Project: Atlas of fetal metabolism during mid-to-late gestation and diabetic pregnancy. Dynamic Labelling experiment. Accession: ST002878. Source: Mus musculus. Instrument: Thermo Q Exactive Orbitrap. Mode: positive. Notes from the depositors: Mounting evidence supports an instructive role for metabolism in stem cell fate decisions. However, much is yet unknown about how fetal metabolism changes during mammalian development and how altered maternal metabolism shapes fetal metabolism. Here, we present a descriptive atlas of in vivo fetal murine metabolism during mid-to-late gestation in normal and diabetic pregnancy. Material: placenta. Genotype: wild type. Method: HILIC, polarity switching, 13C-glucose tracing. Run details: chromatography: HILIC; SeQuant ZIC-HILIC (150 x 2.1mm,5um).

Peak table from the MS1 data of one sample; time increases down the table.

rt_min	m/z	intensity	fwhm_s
2.30	173.1282	5.3e4	22
2.30	208.1540	5.1e4	35
2.30	112.0508	3.5e4	29
2.30	143.0813	2.8e4	26
2.30	247.1071	1.4e4	26
2.30	277.1175	9.7e3	38
2.30	137.1323	8.8e3	96
2.30	155.0812	8.2e3	42
2.30	157.0494	6.8e3	23
2.35	221.1694	4.3e4	16
2.35	134.0810	2.6e4	22
2.35	256.0744	1.2e4	13
2.35	102.0374	1.0e4	39
2.35	301.1060	8.6e3	16
2.35	122.0812	8.5e3	87
2.35	302.1101	7.0e3	19
2.35	203.0481	5.3e3	29
2.40	136.0617	1.0e5	26
2.40	176.0373	4.5e4	54
2.40	179.0474	1.6e4	51
2.40	509.1833	1.6e4	19
2.40	300.9273	9.3e3	96
2.40	296.0981	7.8e3	26
2.40	222.0790	5.8e3	16
2.46	86.0605	8.9e4	23
2.46	124.0869	3.5e4	23
2.46	402.0692	9.9e3	16
2.51	125.0708	3.9e4	29
2.51	112.1089	3.4e4	19
2.51	131.0160	8.8e3	42
2.51	191.1022	7.6e3	42
2.51	130.0320	6.8e3	32
2.57	130.0861	7.6e4	26
2.57	127.0501	2.8e4	32
2.57	161.0918	2.6e4	45
2.62	123.0495	4.4e4	19
2.62	123.0481	2.4e4	16
2.62	177.0656	1.5e4	26
2.62	175.0475	9.9e3	19
2.62	154.0972	6.7e3	23
